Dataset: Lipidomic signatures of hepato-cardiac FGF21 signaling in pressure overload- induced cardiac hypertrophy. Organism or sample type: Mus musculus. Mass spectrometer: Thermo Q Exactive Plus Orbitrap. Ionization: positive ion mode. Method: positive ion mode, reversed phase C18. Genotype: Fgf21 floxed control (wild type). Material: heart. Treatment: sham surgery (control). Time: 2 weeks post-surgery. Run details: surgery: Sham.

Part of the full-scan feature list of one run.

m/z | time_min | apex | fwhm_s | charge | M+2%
999.7914 | 15.62 | 1.3e6 | 10 | - | -
1069.8976 | 15.62 | 4.4e5 | 26 | - | -
1042.8778 | 15.66 | 1.9e6 | 16 | 1 | -
1056.8944 | 15.66 | 1.4e6 | 10 | 1 | -
1056.8346 | 15.66 | 1.0e6 | 12 | 1 | 30
984.7996 | 15.66 | 8.6e5 | 8 | - | -
1228.9226 | 15.66 | 7.0e5 | 8 | 1 | -
1082.9059 | 15.66 | 3.1e5 | 24 | - | -
977.7549 | 15.66 | 3.0e5 | 14 | - | -
176.1277 | 15.66 | 1.7e5 | 20 | - | -
430.2792 | 15.66 | 1.7e5 | 12 | - | -
450.3054 | 15.66 | 1.5e5 | 18 | - | -
1457.0264 | 15.69 | 2.1e6 | 8 | 1 | 17
1430.0077 | 15.69 | 2.0e6 | 12 | 1 | 43
1482.0378 | 15.69 | 1.5e6 | 10 | 1 | 53
1421.0190 | 15.69 | 1.4e6 | 8 | 1 | 48
1022.7891 | 15.69 | 1.2e6 | 10 | 1 | -
1403.9935 | 15.69 | 1.0e6 | 8 | - | -
502.3156 | 15.69 | 6.5e5 | 46 | 1 | -
1093.8976 | 15.69 | 4.1e5 | 10 | - | -
909.7518 | 15.69 | 3.8e5 | 10 | - | -
404.2640 | 15.69 | 3.2e5 | 222 | - | -
432.2946 | 15.69 | 2.3e5 | 41 | - | -
476.3209 | 15.69 | 2.3e5 | 41 | - | -
394.2791 | 15.69 | 2.1e5 | 16 | - | -
778.5897 | 15.69 | 1.9e5 | 14 | - | -
358.2580 | 15.69 | 1.6e5 | 18 | - | -
464.3210 | 15.69 | 1.6e5 | 12 | - | -
474.3054 | 15.69 | 1.5e5 | 12 | - | -
1068.8924 | 15.72 | 6.9e5 | 22 | - | -
905.7605 | 15.72 | 5.2e5 | 10 | - | -
374.2528 | 15.72 | 2.8e5 | 26 | - | -
943.7141 | 15.72 | 2.7e5 | 14 | - | -
979.8242 | 15.72 | 2.4e5 | 14 | - | -
402.2842 | 15.72 | 2.1e5 | 35 | - | -
374.3411 | 15.72 | 1.6e5 | 166 | - | -
434.3105 | 15.72 | 1.3e5 | 14 | - | -
927.7406 | 15.76 | 1.9e6 | 8 | 1 | -
836.7706 | 15.76 | 1.9e6 | 6 | 1 | -
998.7885 | 15.76 | 1.8e6 | 18 | - | -
1018.8520 | 15.76 | 1.6e6 | 12 | - | -
1020.8583 | 15.76 | 1.2e6 | 16 | - | -
416.2997 | 15.76 | 2.4e5 | 18 | - | -
444.2948 | 15.76 | 1.8e5 | 18 | - | -
903.8191 | 15.79 | 2.3e6 | 8 | - | -
930.8220 | 15.79 | 1.5e6 | 8 | - | -
549.4873 | 15.79 | 1.4e6 | 10 | - | -
424.4873 | 15.79 | 7.4e5 | 203 | - | -
362.2527 | 15.79 | 2.1e5 | 30 | - | -
573.4873 | 15.82 | 1.7e6 | 8 | - | -
230.2476 | 15.82 | 3.2e5 | 209 | - | -
208.1328 | 15.82 | 1.4e5 | 16 | - | -
996.8580 | 15.86 | 2.3e6 | 10 | 1 | -
651.5349 | 15.86 | 1.1e6 | 8 | - | -
955.8237 | 15.86 | 8.4e5 | 10 | - | -
919.7131 | 15.86 | 6.2e5 | 6 | - | -
229.2269 | 15.86 | 4.4e5 | 10 | - | -
302.3045 | 15.86 | 4.4e5 | 32 | - | -
167.1178 | 15.86 | 3.7e5 | 225 | - | -
158.1538 | 15.86 | 2.7e5 | 243 | - | -
468.3887 | 15.86 | 2.4e5 | 34 | - | -
565.5661 | 15.86 | 2.2e5 | 10 | - | -
195.1223 | 15.86 | 2.2e5 | 56 | - | -
274.1642 | 15.86 | 1.8e5 | 8 | - | -
462.3059 | 15.89 | 3.0e5 | 219 | - | -
358.3670 | 15.89 | 2.7e5 | 51 | - | -
492.3160 | 15.89 | 2.0e5 | 24 | - | -
196.1328 | 15.89 | 1.8e5 | 16 | - | -
452.3939 | 15.89 | 1.4e5 | 14 | - | -
953.7557 | 15.92 | 1.7e6 | 8 | 1 | -
979.7705 | 15.92 | 1.4e6 | 10 | 1 | -
782.7234 | 15.92 | 1.2e6 | 10 | - | -
1423.0349 | 15.92 | 8.9e5 | 12 | 1 | -
1450.0538 | 15.92 | 6.0e5 | 6 | - | -
1019.8549 | 15.92 | 5.9e5 | 8 | - | -
1406.0079 | 15.92 | 5.8e5 | 14 | - | -
1433.0260 | 15.92 | 2.8e5 | 8 | - | -
1043.8827 | 15.96 | 3.9e5 | 8 | - | -
1071.9140 | 15.96 | 3.6e5 | 6 | - | -
1084.8656 | 15.96 | 3.4e5 | 8 | - | -
778.5890 | 15.96 | 1.8e5 | 10 | - | -
501.4076 | 15.96 | 1.8e5 | 8 | - | -
502.3363 | 15.96 | 1.7e5 | 20 | - | -
500.3703 | 15.96 | 1.4e5 | 42 | - | -
1050.8470 | 15.99 | 1.9e6 | 6 | 1 | -
928.8097 | 15.99 | 1.7e6 | 16 | - | -
966.8225 | 15.99 | 1.5e6 | 16 | - | -
861.7566 | 15.99 | 1.2e6 | 8 | - | -
995.8537 | 15.99 | 1.0e6 | 10 | - | -
1008.8668 | 15.99 | 9.0e5 | 10 | 1 | -
1022.8729 | 15.99 | 6.5e5 | 10 | - | -
929.7317 | 15.99 | 5.5e5 | 8 | - | -
360.2381 | 15.99 | 3.1e5 | 221 | - | -
239.1484 | 15.99 | 2.9e5 | 111 | - | -
402.2483 | 15.99 | 2.1e5 | 185 | - | -
478.3882 | 15.99 | 2.1e5 | 10 | - | -
929.7559 | 16.02 | 1.9e6 | 10 | 1 | -
955.7712 | 16.02 | 1.7e6 | 18 | 1 | -
981.7871 | 16.02 | 1.5e6 | 16 | 1 | -
880.7761 | 16.02 | 6.9e5 | 6 | 1 | -
